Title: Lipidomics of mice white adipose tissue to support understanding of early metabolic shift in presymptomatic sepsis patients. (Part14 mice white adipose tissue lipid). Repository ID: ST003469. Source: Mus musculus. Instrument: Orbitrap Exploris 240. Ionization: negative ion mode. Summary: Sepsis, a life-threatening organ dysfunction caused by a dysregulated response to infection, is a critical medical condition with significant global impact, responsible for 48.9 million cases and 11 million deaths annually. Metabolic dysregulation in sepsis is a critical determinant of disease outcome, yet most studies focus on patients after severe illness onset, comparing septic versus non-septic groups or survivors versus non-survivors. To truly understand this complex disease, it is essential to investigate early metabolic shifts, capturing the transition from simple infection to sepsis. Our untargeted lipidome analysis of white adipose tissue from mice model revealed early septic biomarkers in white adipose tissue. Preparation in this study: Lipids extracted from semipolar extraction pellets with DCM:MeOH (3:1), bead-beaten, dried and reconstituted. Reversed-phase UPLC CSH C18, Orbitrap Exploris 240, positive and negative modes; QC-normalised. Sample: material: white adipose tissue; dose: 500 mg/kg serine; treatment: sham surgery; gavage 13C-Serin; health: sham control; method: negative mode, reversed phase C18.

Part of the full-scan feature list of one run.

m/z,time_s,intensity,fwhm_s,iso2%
1154.188,827,1.4e6,10,-
1152.189,827,1.3e6,5,-
877.123,827,9.8e5,3,-
1429.117,827,9.6e5,16,-
1191.096,827,8.8e5,3,-
879.124,827,8.5e5,4,-
1431.117,827,5.9e5,14,-
1151.098,827,3.1e5,5,-
780.372,827,2.5e5,4,-
782.369,827,2.3e5,7,-
1326.196,827,9.6e5,20,-
1427.118,827,6.9e5,13,-
1042.121,827,4.8e5,5,-
491.359,827,3.2e5,12,-
1041.123,827,2.8e5,4,-
790.400,827,2.5e5,3,-
371.901,827,2.4e5,8,-
1040.215,828,2.0e6,7,62
1039.215,828,1.8e6,7,-
1204.283,828,4.9e5,3,-
1078.190,828,4.2e5,3,48
1076.185,828,3.5e5,7,-
787.074,828,3.3e5,8,67
1176.106,828,3.2e5,4,-
1294.165,828,2.8e5,3,-
1442.189,828,2.7e5,13,-
339.200,828,2.6e5,14,-
1184.129,828,2.4e5,3,-
638.573,829,7.1e5,3,-
1323.106,829,6.8e5,5,-
772.586,829,4.8e5,5,-
1174.112,829,3.9e5,4,-
1440.191,829,3.2e5,14,-
1433.123,829,2.2e5,12,-
1342.068,829,2.2e5,7,-
1070.278,829,3.6e5,3,-
1069.277,829,3.0e5,3,-
664.588,829,2.3e5,3,-
1250.115,829,2.3e5,3,-
1101.254,830,2.1e6,3,93
567.088,830,1.7e6,4,33
1010.131,830,9.5e5,4,-
1390.003,830,8.0e5,5,96
1400.031,830,7.2e5,4,58
1156.176,830,7.1e5,6,-
859.689,830,6.8e5,5,-
1144.132,830,5.4e5,3,-
1389.005,830,5.3e5,5,-
1388.003,830,3.5e5,5,-
1398.034,830,3.4e5,7,-
1125.212,830,2.3e5,5,-
1473.125,830,2.3e5,6,-
1145.091,830,1.9e6,4,101
461.116,830,1.7e6,4,25
803.105,830,1.3e6,4,60
893.155,830,8.4e5,3,55
1173.221,830,8.1e5,3,-
1037.234,830,7.5e5,3,-
1011.201,830,7.3e5,4,-
507.121,830,6.0e5,4,-
1379.108,830,5.0e5,3,102
1012.129,830,4.4e5,4,-
1123.230,830,2.7e5,3,-
1408.061,830,2.7e5,3,82
1186.326,830,2.6e5,3,-
1114.229,830,2.6e5,5,-
1247.218,831,1.4e6,5,-
1163.219,831,1.2e6,4,33
1161.226,831,8.6e5,4,-
1304.211,831,3.5e5,14,-
833.673,831,3.1e5,4,-
1443.189,831,2.3e5,5,-
1263.138,832,1.5e6,9,-
1278.297,832,3.9e5,3,102
1473.347,832,3.6e5,3,-
1471.343,832,2.7e5,3,-
1295.109,832,2.1e5,4,-
1155.179,832,8.6e5,5,-
1215.134,832,5.2e5,4,-
1380.220,832,4.6e5,15,-
1413.164,832,2.7e5,11,-
680.575,833,6.8e5,3,-
1204.096,833,3.3e5,3,-
1305.207,833,3.1e5,10,-
1327.180,834,2.1e6,9,-
664.588,834,1.7e6,4,-
1336.196,834,1.5e6,8,-
1346.227,834,9.9e5,5,-
1349.226,834,7.2e5,6,-
818.177,834,5.7e5,2,-
1038.235,835,2.2e6,4,74
1037.234,835,1.9e6,4,-
816.178,835,9.3e5,4,-
804.105,835,8.7e5,5,-
653.088,835,5.9e5,4,-
1103.184,835,4.2e5,6,-
298.046,836,2.4e6,3,-
1315.293,836,2.2e6,4,-
1027.247,836,1.8e6,4,29
1013.198,836,1.7e6,6,37
1248.500,836,1.7e6,3,-
299.044,836,1.6e6,3,-
1026.249,836,1.6e6,3,-
1326.180,836,1.5e6,8,-
1011.199,836,1.5e6,11,-
1273.303,836,1.3e6,4,100
203.074,836,9.7e5,5,-
304.914,836,8.3e5,3,-
1325.194,836,8.3e5,29,-
227.493,836,6.9e5,5,-
1303.217,836,6.8e5,8,-
201.071,836,6.7e5,5,-
895.154,836,5.8e5,5,-
1100.273,836,5.7e5,6,-
312.332,836,5.5e5,3,-
1291.200,836,4.2e5,3,-
1102.257,836,2.1e6,3,66
1101.259,836,1.8e6,4,-
935.110,836,1.1e6,5,99
913.661,836,1.0e6,5,-
877.211,836,9.1e5,4,-
1388.168,836,5.6e5,6,-
1364.142,836,4.4e5,6,-
1330.165,837,1.8e6,8,-
1183.191,837,4.3e5,5,-
1180.174,838,1.7e6,6,-
1348.226,838,1.4e6,5,-
1340.190,838,1.0e6,10,-
1269.225,838,1.4e6,28,-
671.099,838,8.5e5,6,41
1175.287,838,4.1e5,3,-
1056.049,838,3.4e5,3,-
1205.068,838,3.3e5,3,-
1183.268,839,9.7e5,3,92
1194.161,839,9.4e5,3,88
1193.161,839,6.7e5,4,-
1206.067,839,4.7e5,4,-
1212.221,839,4.2e5,3,76
1323.107,839,4.1e5,4,-
1224.135,839,2.9e5,3,-
371.066,839,2.8e5,7,-
1202.191,840,5.5e5,3,-
1184.129,840,5.0e5,3,63
1381.218,840,3.9e5,12,-
1304.212,840,3.3e5,12,-
1253.069,840,2.8e5,3,-
1251.066,840,2.6e5,6,-
1218.226,840,2.2e5,3,-
1010.131,840,2.8e5,7,-
1131.133,840,2.8e5,7,-
995.078,841,9.9e5,7,102
1321.142,841,3.0e5,3,-
1014.089,841,2.6e5,5,-
875.685,841,2.5e5,4,-
1338.074,841,2.4e5,7,-
1301.208,841,2.4e5,12,-
1082.243,841,2.2e5,3,102
1154.163,842,1.8e6,4,97
1234.259,842,1.6e6,3,77
1233.261,842,1.2e6,3,-
1038.235,842,1.0e6,5,-
1330.041,842,4.6e5,4,70
637.588,842,4.6e5,5,-
1132.133,842,3.5e5,6,-
1217.222,842,2.9e5,6,-
1041.084,842,2.6e5,5,-
1146.134,842,2.0e6,5,62
1125.208,842,7.1e5,5,89
1122.241,842,5.4e5,3,45
806.104,842,3.3e5,6,-
1182.110,842,2.1e5,3,-
1144.133,843,1.8e6,5,-
1114.229,843,2.8e5,5,-
1328.036,843,2.6e5,5,-
811.125,843,2.4e5,7,-
748.135,844,1.0e6,5,-
1244.238,844,4.8e5,3,-
1242.242,844,4.2e5,2,-
1366.147,844,3.7e5,10,-
1417.155,844,2.4e5,11,-
1292.157,845,2.4e5,9,-
1372.163,845,4.9e5,12,-
1270.073,845,3.9e5,3,65
371.901,845,2.4e5,11,-
595.100,845,2.3e5,3,-
1368.150,846,1.1e6,22,-
1214.128,846,8.1e5,5,98
1279.297,846,5.1e5,3,46
1185.184,846,4.8e5,5,56
1413.159,846,4.2e5,13,-
1277.301,846,2.9e5,5,-
1153.189,847,2.3e6,5,62
1229.204,847,1.6e6,5,108
1151.195,847,1.5e6,5,-
1206.097,847,9.1e5,6,69
1180.200,847,8.0e5,3,42
935.111,847,6.9e5,7,-
1204.099,847,6.8e5,5,-
936.111,847,6.7e5,5,52
1225.221,847,2.9e5,5,57
1150.142,848,9.8e5,3,-
1149.148,848,5.6e5,3,-
1140.241,848,4.0e5,3,-
1140.107,848,3.7e5,3,69
1139.240,848,3.3e5,3,-
953.121,848,2.4e5,5,71
1138.109,848,2.2e5,3,-
1400.231,848,3.4e5,11,-
1343.159,848,2.6e5,7,-
997.076,849,6.2e5,6,-
996.078,849,5.9e5,6,-
1345.160,849,4.9e5,5,72
1373.170,849,4.1e5,10,48
1423.175,849,3.4e5,7,-
435.082,849,3.0e5,4,-
1294.139,849,2.8e5,3,99
1314.192,849,2.5e5,8,-
1421.176,849,2.4e5,8,-
1089.126,849,2.2e6,4,24
1243.237,849,1.3e6,3,59
1319.256,849,8.3e5,3,-
1241.238,849,8.3e5,3,-
389.076,849,5.5e5,6,22
1363.211,849,4.5e5,3,-
311.169,849,4.2e5,420,-
1259.175,849,3.7e5,3,105
1284.195,849,3.3e5,3,105
1362.215,849,2.7e5,4,-
1306.206,849,2.5e5,11,-
1283.195,849,2.4e5,3,-
999.076,849,2.3e5,4,-
521.083,850,1.6e6,4,31
1270.229,850,7.9e5,10,23
1143.207,850,7.2e5,3,84
611.132,850,5.8e5,3,-
1011.200,850,4.8e5,6,-
1181.177,850,3.2e5,10,-
1425.175,850,3.1e5,4,-
1074.166,850,2.5e5,9,-
1400.188,851,9.0e5,3,-
1071.166,851,3.6e5,9,-
1265.228,851,2.3e6,11,-
789.144,851,1.6e6,4,-
1146.096,851,1.5e6,5,52
1401.182,851,1.4e6,5,-
1145.095,851,1.3e6,5,-
678.604,851,1.2e6,4,-
1101.191,851,1.1e6,9,49
1414.157,851,9.7e5,5,-
1011.128,851,7.5e5,3,-
792.143,851,5.9e5,3,-
1009.129,851,5.6e5,4,-
1328.206,851,5.2e5,2,-
672.100,851,5.2e5,5,-
671.099,851,5.1e5,5,-
595.100,851,4.7e5,5,-
596.101,851,4.5e5,4,-
1191.099,851,4.3e5,6,-
787.074,851,3.4e5,5,-
1356.300,851,3.4e5,6,-
227.492,851,2.9e5,3,-
1443.175,851,2.7e5,6,-
1418.248,851,2.3e5,7,-
1353.191,852,1.7e6,16,-
203.087,852,1.7e6,4,-
1100.273,852,1.6e6,3,69
298.047,852,1.6e6,4,-
1415.151,852,1.5e6,10,62
1321.535,852,1.5e6,3,-
1347.322,852,1.4e6,4,-
1099.272,852,1.4e6,3,-
1324.534,852,1.2e6,3,-
299.044,852,1.0e6,3,-
952.233,852,1.0e6,3,58
951.233,852,1.0e6,3,-
203.074,852,7.1e5,5,-
1427.111,852,6.2e5,10,-
729.177,852,5.4e5,5,-
1473.122,852,5.3e5,4,-
330.838,852,5.0e5,3,-
1366.215,852,4.9e5,7,-
877.214,852,4.7e5,5,-
1073.167,852,4.4e5,7,-
1335.304,852,4.4e5,5,-
1438.163,852,4.3e5,4,-
330.588,852,4.1e5,3,-
1266.141,852,4.0e5,5,-
950.163,852,3.7e5,8,-
803.196,852,3.4e5,5,-
330.338,852,3.4e5,3,-
201.071,852,3.3e5,5,-
331.087,852,3.3e5,3,-
818.159,852,2.8e5,13,-
849.661,852,2.3e5,6,-
728.108,852,2.2e5,8,-
927.678,853,1.2e6,5,-
1323.113,853,1.0e6,5,-
1429.117,853,1.0e6,14,58
1129.263,853,8.0e5,6,-
1040.218,853,5.6e5,4,-
804.197,853,3.7e5,4,-
995.665,853,3.7e5,5,-
288.936,853,3.2e5,11,-
1437.307,853,3.2e5,3,-
805.197,853,3.1e5,7,-
1208.064,853,2.3e5,5,-
576.863,853,2.1e5,12,-
461.116,853,1.2e6,4,-
1130.263,853,1.1e6,4,66
445.084,853,1.1e6,4,-
1420.245,853,9.0e5,7,-
1396.289,853,7.5e5,5,-
1375.249,853,4.6e5,3,81
1175.287,853,4.5e5,12,-
1039.218,853,3.8e5,10,-
817.157,853,3.3e5,13,-
1464.203,853,3.1e5,14,-
1337.267,854,1.2e6,5,-
1173.290,854,3.6e5,14,-
727.107,854,2.3e5,10,-
1414.215,855,9.6e5,5,-
804.105,855,4.4e5,7,-
1410.216,855,1.2e6,7,-
1444.248,855,6.5e5,5,89
1353.315,855,4.4e5,9,-
1243.241,855,3.6e5,10,71
1453.261,855,2.5e5,5,-
594.123,855,2.3e5,16,-
872.683,855,2.2e5,3,-
1362.210,856,8.1e5,7,-
1326.200,856,5.7e5,8,-
1287.189,856,4.4e5,4,-
1443.248,856,3.9e5,5,-
1325.201,856,3.6e5,6,-
893.155,857,1.5e6,7,74
1144.207,857,6.8e5,4,-
1143.205,857,5.3e5,4,-
1146.203,857,4.6e5,3,-
1329.197,857,3.5e5,10,-
1360.187,857,2.5e5,7,-
1413.146,857,6.3e5,8,-
803.105,857,5.8e5,9,-
806.103,857,2.2e5,6,-
1257.287,858,9.4e5,5,108
1287.245,858,4.1e5,3,70
1256.147,858,2.9e5,5,-
1482.141,858,2.6e5,7,-
1268.182,859,1.2e6,4,65
1276.212,859,7.4e5,5,-
1258.152,859,7.3e5,5,70
1185.326,859,3.2e5,3,93
1320.259,859,2.2e5,7,-
1307.277,860,9.3e5,4,-
1403.207,860,2.4e5,5,-
1347.158,861,5.1e5,8,-
1374.166,861,2.3e5,11,-
682.591,862,8.9e5,4,-
709.610,862,6.4e5,3,-
683.594,863,6.6e5,4,32
1421.171,863,5.7e5,12,-
1343.161,863,4.3e5,8,-
1384.276,863,3.0e5,4,97
1355.285,863,2.2e5,12,-
1427.130,863,2.1e5,3,-
1281.281,863,2.5e5,9,-
1442.078,863,2.3e5,5,-
666.604,864,1.3e6,4,16
1344.161,864,6.0e5,7,102
656.575,864,4.2e5,3,39
1348.156,864,3.9e5,8,-
1373.165,864,3.6e5,10,-
1225.225,864,5.8e5,5,67
1224.228,864,4.4e5,3,-
1287.191,864,3.6e5,5,-
1223.225,864,3.3e5,5,-
1435.216,864,3.2e5,6,-
1356.284,864,3.1e5,10,86
1488.226,865,7.2e5,2,-
1302.246,865,4.9e5,4,93
1476.209,866,1.3e6,9,-
1118.212,866,1.1e6,5,-
1475.212,866,8.8e5,8,-
744.140,866,7.9e5,7,-
876.147,866,5.3e5,5,-
877.145,866,4.9e5,5,-
1269.227,866,4.5e5,5,-
1325.200,866,4.0e5,6,-
746.138,866,3.4e5,6,-
1279.282,866,2.4e5,8,-
1099.272,866,2.0e6,3,99
965.194,866,1.5e6,5,83
1457.203,866,1.2e6,10,-
1367.149,866,1.1e6,41,-
1396.574,866,1.0e6,4,-
1173.289,866,1.0e6,3,-
1421.346,866,9.8e5,4,-
1223.130,866,9.5e5,8,23
1397.525,866,8.9e5,4,-
242.943,866,7.9e5,102,-
1395.574,866,7.0e5,3,-
